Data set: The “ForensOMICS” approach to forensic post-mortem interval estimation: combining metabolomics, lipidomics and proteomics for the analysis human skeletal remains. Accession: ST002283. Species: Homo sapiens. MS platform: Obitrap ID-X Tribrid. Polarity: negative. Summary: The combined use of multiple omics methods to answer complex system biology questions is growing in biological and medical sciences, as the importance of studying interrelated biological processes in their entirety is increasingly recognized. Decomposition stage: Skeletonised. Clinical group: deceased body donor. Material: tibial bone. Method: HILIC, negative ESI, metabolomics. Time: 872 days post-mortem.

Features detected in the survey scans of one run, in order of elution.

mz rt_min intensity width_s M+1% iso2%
619.398 1.93 1.5e5 3 - -
449.060 1.93 1.2e5 6 - -
530.383 1.93 1.0e5 7 - -
585.471 1.94 3.1e5 7 36 -
371.064 1.94 2.3e5 6 33 -
356.206 1.94 1.1e5 4 - -
579.461 1.94 9.6e4 7 - -
541.372 1.94 7.6e4 3 - -
409.294 1.95 3.3e5 14 - -
564.371 1.95 3.1e5 5 - -
568.345 1.95 2.8e5 4 - -
569.476 1.95 2.7e5 8 43 -
967.677 1.95 2.4e5 10 54 -
658.473 1.95 2.2e5 12 - -
368.258 1.95 1.8e5 5 - -
681.464 1.95 1.5e5 14 - -
373.202 1.95 1.2e5 10 - -
411.146 1.95 1.1e5 8 - -
712.571 1.95 1.1e5 8 - -
355.201 1.95 1.1e5 6 - -
692.544 1.95 8.8e4 3 - -
690.533 1.95 8.1e4 4 - -
952.687 1.96 1.5e5 5 - -
935.681 1.96 1.4e5 22 50 -
568.398 1.96 1.2e5 11 - -
482.292 1.96 1.1e5 13 - -
612.373 1.96 1.1e5 8 - -
675.481 1.97 3.2e5 12 - -
398.214 1.97 2.9e5 7 - -
599.434 1.97 2.8e5 4 - -
480.277 1.97 2.2e5 13 - -
456.339 1.97 2.1e5 9 - -
986.693 1.97 2.0e5 4 - -
656.457 1.97 1.9e5 11 - -
424.284 1.97 1.9e5 6 - -
521.081 1.97 1.7e5 9 - -
393.136 1.97 1.4e5 9 - -
959.676 1.97 1.3e5 11 - -
693.491 1.97 1.3e5 10 - -
497.026 1.97 1.3e5 7 - -
457.351 1.97 1.3e5 4 - -
686.464 1.97 1.2e5 10 - -
652.513 1.97 1.2e5 13 - -
356.242 1.97 1.1e5 13 - -
531.321 1.97 1.1e5 5 - -
407.290 1.97 9.4e4 5 - -
387.285 1.97 9.0e4 4 - -
707.544 1.97 8.5e4 3 - -
938.702 1.97 8.0e4 5 - -
704.547 1.97 7.7e4 4 - -
581.477 1.97 7.3e4 8 - -
415.280 1.97 5.8e4 5 - -
553.409 1.98 3.3e5 25 - -
413.162 1.98 3.2e5 6 36 -
953.698 1.98 2.9e5 6 - -
969.692 1.98 2.8e5 6 66 -
529.336 1.98 2.8e5 6 - -
437.325 1.98 2.5e5 13 - -
956.719 1.98 2.0e5 5 - -
985.688 1.98 1.8e5 6 - -
413.325 1.98 1.8e5 9 - -
669.530 1.98 1.5e5 5 - -
759.596 1.98 1.4e5 14 - -
596.452 1.98 1.4e5 14 - -
917.668 1.98 1.4e5 11 - -
425.289 1.98 1.3e5 9 - -
691.438 1.98 1.3e5 14 - -
552.425 1.98 1.3e5 5 - -
583.491 1.98 1.3e5 6 - -
564.403 1.98 1.2e5 8 - -
415.245 1.98 1.1e5 11 - -
527.393 1.98 1.1e5 14 - -
636.441 1.98 1.1e5 4 - -
650.498 1.98 1.1e5 3 - -
743.601 1.98 1.1e5 11 - -
624.424 1.98 1.0e5 4 - -
682.470 1.98 7.5e4 5 - -
371.195 1.99 3.2e5 6 - -
359.242 1.99 3.2e5 7 - -
498.287 1.99 2.6e5 9 - -
352.214 1.99 1.9e5 5 - -
383.230 1.99 1.8e5 14 - -
454.352 1.99 1.8e5 13 - -
667.477 1.99 1.7e5 5 - -
472.308 1.99 1.5e5 11 - -
499.291 1.99 1.5e5 7 - -
444.277 1.99 1.3e5 8 - -
571.417 1.99 1.3e5 5 - -
545.336 1.99 1.3e5 3 - -
407.186 1.99 1.2e5 3 - -
398.268 1.99 1.1e5 5 - -
360.274 1.99 1.1e5 3 - -
560.374 1.99 1.0e5 3 - -
616.419 1.99 9.5e4 6 - -
373.191 1.99 8.5e4 6 - -
404.279 1.99 7.7e4 6 - -
677.497 2.00 3.3e5 6 49 -
376.232 2.00 1.9e5 8 - -
407.315 2.00 1.7e5 10 - -
937.700 2.00 1.5e5 9 - -
676.483 2.00 1.2e5 12 - -
709.561 2.00 9.3e4 5 - -
357.263 2.00 8.9e4 5 - -
350.268 2.00 7.9e4 3 - -
955.714 2.01 3.2e5 5 - -
685.460 2.01 2.7e5 6 - -
562.390 2.01 2.2e5 5 - -
365.217 2.01 2.2e5 9 - -
367.232 2.01 2.1e5 8 - -
943.682 2.01 1.9e5 8 51 -
563.393 2.01 1.8e5 6 - -
572.429 2.01 1.6e5 5 - -
394.273 2.01 1.4e5 6 - -
771.459 2.01 1.4e5 3 - -
438.320 2.01 1.3e5 8 - -
650.440 2.01 1.1e5 7 - -
407.240 2.01 1.0e5 6 - -
412.284 2.01 9.3e4 6 - -
431.239 2.01 9.3e4 6 - -
570.414 2.02 3.1e5 5 - -
714.529 2.02 2.1e5 5 - -
666.529 2.02 2.1e5 4 - -
650.534 2.02 1.8e5 5 - -
430.297 2.02 1.2e5 9 - -
1025.715 2.02 1.1e5 4 - -
375.201 2.02 9.5e4 8 - -
655.513 2.03 1.8e5 7 43 -
688.479 2.03 1.7e5 8 - -
939.719 2.03 1.6e5 9 - -
525.378 2.03 1.4e5 16 - -
698.533 2.04 8.9e4 5 - -
641.482 2.04 8.2e4 4 - -
399.310 2.05 1.5e5 20 - -
375.272 2.05 1.2e5 8 - -
1009.723 2.05 7.9e4 4 - -
469.282 2.06 2.5e5 4 - -
958.734 2.06 2.2e5 6 - -
387.252 2.06 2.1e5 13 - -
556.434 2.06 2.1e5 9 - -
945.697 2.06 1.8e5 9 67 -
390.258 2.06 1.8e5 7 - -
606.415 2.06 1.7e5 9 - -
371.257 2.06 1.7e5 13 - -
373.273 2.06 1.7e5 9 - -
692.439 2.06 1.4e5 4 - -
391.246 2.06 1.4e5 12 - -
440.344 2.06 1.4e5 4 - -
551.393 2.06 1.4e5 33 - -
390.299 2.06 1.4e5 9 - -
651.505 2.06 1.3e5 8 - -
787.525 2.06 1.3e5 3 - -
449.338 2.06 1.3e5 5 - -
692.543 2.06 1.2e5 2 - -
550.409 2.06 1.0e5 3 - -
428.281 2.06 9.6e4 7 - -
395.291 2.06 9.6e4 5 - -
699.537 2.06 7.0e4 6 - -
571.492 2.07 3.2e5 8 - -
451.341 2.07 3.2e5 19 - -
941.735 2.07 3.1e5 6 52 -
573.368 2.07 2.9e5 3 49 -
450.357 2.07 2.7e5 12 - -
640.518 2.07 2.7e5 10 - -
603.694 2.07 2.5e5 7 - -
382.331 2.07 2.5e5 5 - -
626.496 2.07 2.2e5 12 - -
368.278 2.07 2.0e5 6 - -
353.214 2.07 1.8e5 13 - -
383.278 2.07 1.7e5 3 - -
894.642 2.07 1.7e5 4 - -
669.504 2.07 1.7e5 5 - -
592.402 2.07 1.6e5 8 - -
674.534 2.07 1.5e5 7 - -
912.656 2.07 1.3e5 10 - -
557.438 2.07 1.2e5 6 - -
524.393 2.07 1.1e5 10 - -
673.428 2.07 1.1e5 10 - -
558.377 2.07 1.1e5 5 - -
626.440 2.07 9.7e4 5 - -
656.552 2.07 8.6e4 4 - -
723.538 2.07 8.5e4 6 - -
468.272 2.07 8.4e4 7 - -
611.523 2.07 8.4e4 4 - -
369.239 2.07 7.9e4 6 - -
640.550 2.08 2.0e5 5 - -
435.308 2.08 1.1e5 7 - -
554.411 2.08 9.8e4 20 - -
695.580 2.08 9.7e4 6 - -
588.407 2.09 2.2e5 5 - -
557.372 2.09 1.6e5 4 - -
927.689 2.09 1.5e5 12 - -
664.550 2.09 1.5e5 7 - -
650.499 2.09 1.2e5 8 - -
655.550 2.09 1.2e5 11 - -
740.544 2.09 1.1e5 5 - -
596.999 2.09 1.0e5 4 - -
903.688 2.09 9.6e4 10 - -
448.313 2.09 9.2e4 9 - -
959.727 2.09 1.9e5 6 - -
391.142 2.09 1.8e5 9 - -
397.234 2.09 1.6e5 5 - -
358.258 2.09 1.6e5 7 - -
381.245 2.09 1.3e5 6 - -
478.352 2.09 1.1e5 10 - -
748.544 2.09 1.1e5 5 - -
386.289 2.09 1.1e5 8 - -
593.441 2.09 1.0e5 9 - -
541.376 2.09 9.8e4 4 - -
365.287 2.09 9.0e4 7 - -
555.357 2.09 8.8e4 6 - -
382.294 2.10 3.0e5 4 - -
697.492 2.10 2.2e5 5 49 -
649.495 2.10 1.2e5 8 - -
744.473 2.10 1.2e5 5 - -
433.294 2.10 1.0e5 3 - -
763.435 2.10 9.8e4 8 - -
742.459 2.10 9.6e4 4 - -
405.266 2.10 7.7e4 5 - -
658.474 2.10 7.6e4 11 - -
638.534 2.11 3.0e5 5 - -
466.297 2.11 2.5e5 6 - -
653.553 2.11 2.4e5 9 - -
705.467 2.11 2.4e5 7 - -
680.580 2.11 2.2e5 9 - -
947.711 2.11 1.9e5 8 60 -
409.306 2.11 1.9e5 7 - -
608.485 2.11 1.8e5 9 - -
937.736 2.11 1.8e5 5 76 -
358.221 2.11 1.5e5 14 - -
760.468 2.11 1.5e5 5 - -
649.534 2.11 1.4e5 10 50 -
627.519 2.11 1.4e5 5 - -
507.367 2.11 1.3e5 20 - -
747.621 2.11 1.3e5 10 - -
424.341 2.11 1.3e5 14 - -
825.467 2.11 1.2e5 5 - -
495.330 2.11 1.1e5 15 - -
389.267 2.11 1.0e5 11 - -
397.188 2.11 1.0e5 5 - -
659.527 2.11 9.0e4 7 - -
589.414 2.11 8.2e4 5 - -
452.337 2.11 7.1e4 5 - -
403.250 2.12 3.2e5 4 - -
409.330 2.12 2.9e5 8 - -
429.215 2.12 2.5e5 10 - -
411.357 2.12 2.3e5 5 - -
383.315 2.12 2.1e5 11 - -
688.548 2.12 1.2e5 6 - -
439.304 2.12 9.6e4 7 - -
369.251 2.13 3.0e5 9 - -
409.255 2.13 2.8e5 6 - -
436.235 2.13 2.8e5 11 - -
595.456 2.13 2.6e5 5 - -
683.476 2.13 2.5e5 8 47 -
703.570 2.13 2.0e5 10 - -
741.456 2.13 1.5e5 6 - -
451.206 2.13 1.4e5 12 - -
758.483 2.13 1.4e5 8 - -
434.286 2.13 1.3e5 8 - -
526.409 2.13 1.3e5 6 - -
608.290 2.13 1.3e5 9 - -
416.315 2.13 1.2e5 4 - -
749.590 2.13 9.1e4 4 - -
698.571 2.13 8.8e4 7 - -
613.109 2.13 6.8e4 5 - -
423.321 2.14 3.1e5 5 25 -
594.450 2.14 2.6e5 5 - -
746.620 2.14 2.5e5 11 - -
437.337 2.14 2.3e5 4 - -
585.508 2.14 2.1e5 6 - -
359.213 2.14 1.5e5 6 - -
414.299 2.14 1.5e5 4 - -
365.268 2.14 1.4e5 32 - -
377.245 2.14 1.1e5 4 - -
368.306 2.14 1.1e5 6 - -
680.508 2.14 1.1e5 9 - -
675.557 2.14 9.3e4 5 - -
379.242 2.14 8.0e4 8 - -
436.341 2.14 7.8e4 5 - -
655.457 2.14 6.7e4 8 - -
452.223 2.14 6.2e4 5 - -
396.289 2.15 2.6e5 5 - -
503.220 2.15 2.5e5 9 - -
919.685 2.15 2.3e5 26 - -
598.394 2.15 2.2e5 9 56 -
435.321 2.15 1.9e5 6 - -
643.431 2.15 1.9e5 9 50 -
480.368 2.15 1.4e5 12 - -
751.462 2.15 1.1e5 4 - -
415.303 2.15 1.0e5 4 - -
395.263 2.15 9.1e4 8 - -
660.488 2.15 7.3e4 9 - -
670.454 2.16 2.4e5 16 50 -
485.311 2.16 2.3e5 11 - -
933.534 2.16 2.1e5 7 - -
646.451 2.16 1.4e5 8 - -
616.985 2.16 1.2e5 6 - -
714.563 2.16 1.2e5 4 - -
391.283 2.16 1.1e5 15 - -
681.584 2.16 1.0e5 5 - -
361.250 2.16 1.0e5 4 - -
641.417 2.16 9.4e4 6 - -
662.990 2.16 8.8e4 5 - -
654.562 2.16 8.1e4 8 - -
432.323 2.16 8.0e4 4 - -
716.579 2.16 7.6e4 5 - -
415.281 2.16 6.1e4 4 - -
690.529 2.16 5.5e4 3 - -
681.001 2.17 2.8e5 7 - -
665.007 2.17 1.6e5 4 - -
715.508 2.17 8.2e4 2 - -
556.347 2.17 8.1e4 5 - -
459.342 2.18 7.6e4 7 - -
552.425 2.19 2.1e5 12 - -
460.304 2.19 2.0e5 8 24 -
393.260 2.19 1.9e5 9 - -
583.117 2.19 1.9e5 6 60 -
359.196 2.19 1.6e5 5 - -
704.575 2.19 1.3e5 13 - -
668.435 2.19 9.0e4 9 - -
724.588 2.19 7.2e4 5 - -
532.399 2.19 7.2e4 7 - -
425.203 2.19 7.0e4 4 - -
934.538 2.19 6.3e4 5 - -
565.408 2.19 4.9e4 3 - -
441.320 2.20 3.2e5 9 - -
672.467 2.20 3.2e5 13 64 -
412.305 2.20 3.0e5 6 - -
373.043 2.20 3.0e5 9 33 -
400.305 2.20 1.9e5 7 35 -
370.258 2.20 1.7e5 4 - -
571.206 2.20 1.2e5 5 - -
665.519 2.20 1.1e5 16 - -
448.341 2.20 9.8e4 7 - -
922.501 2.20 8.1e4 5 - -
655.066 2.20 8.1e4 7 66 -
581.047 2.20 7.7e4 13 - -
497.203 2.20 7.0e4 4 - -
564.328 2.20 6.8e4 6 - -
402.321 2.20 5.8e4 6 - -
479.015 2.20 4.8e4 5 - -
375.289 2.21 2.3e5 9 35 -
385.294 2.21 1.3e5 6 - -
416.336 2.21 9.5e4 7 - -
409.271 2.21 8.7e4 4 - -
497.383 2.21 8.4e4 6 - -
381.261 2.21 8.0e4 7 - -
482.293 2.21 7.6e4 6 - -
477.356 2.21 7.5e4 7 - -
433.216 2.21 6.5e4 4 - -
508.369 2.21 6.4e4 3 - -
692.543 2.21 6.3e4 5 - -
639.194 2.21 5.3e4 3 - -
520.365 2.21 4.3e4 5 - -
451.353 2.22 2.4e5 5 34 -
541.318 2.22 1.7e5 5 - -
539.430 2.22 1.4e5 13 - -
464.336 2.22 1.4e5 31 - -
395.242 2.22 1.1e5 6 - -
426.357 2.22 9.9e4 8 - -
743.602 2.22 7.3e4 5 - -
707.391 2.22 7.0e4 3 - -
477.295 2.22 6.7e4 6 - -
671.414 2.22 5.1e4 4 - -
504.367 2.22 4.9e4 5 - -
483.367 2.23 2.9e5 18 - -
419.299 2.23 2.5e5 5 - -
406.331 2.23 2.0e5 8 - -
394.294 2.23 1.3e5 6 - -
384.310 2.23 1.1e5 7 - -
375.165 2.23 7.8e4 5 - -
553.429 2.23 7.8e4 2 - -
386.281 2.23 7.6e4 7 - -
717.419 2.23 6.6e4 5 - -
743.431 2.23 5.8e4 8 - -
670.489 2.23 5.6e4 8 - -
678.494 2.23 5.6e4 6 - -
693.453 2.24 2.4e5 12 63 25
669.456 2.24 2.1e5 19 - -
403.303 2.24 1.9e5 5 - -
769.453 2.24 9.1e4 10 - -
813.433 2.24 8.7e4 4 - -
479.335 2.24 7.6e4 10 - -
393.275 2.24 7.3e4 8 - -
369.084 2.24 7.2e4 11 - -
479.297 2.24 7.0e4 4 - -
666.982 2.24 6.8e4 4 - -
694.488 2.24 6.0e4 5 - -
425.287 2.24 5.6e4 5 - -
640.450 2.24 5.2e4 4 - -
366.086 2.24 4.2e4 6 - -
723.464 2.24 4.0e4 3 - -
444.310 2.25 2.8e5 6 30 -
388.284 2.25 2.3e5 8 29 -
745.446 2.25 1.9e5 8 35 -
730.998 2.25 1.7e5 6 - -
715.003 2.25 1.4e5 7 - -
627.143 2.25 1.1e5 5 48 -
683.422 2.25 9.7e4 9 53 -
462.357 2.25 8.3e4 6 - -
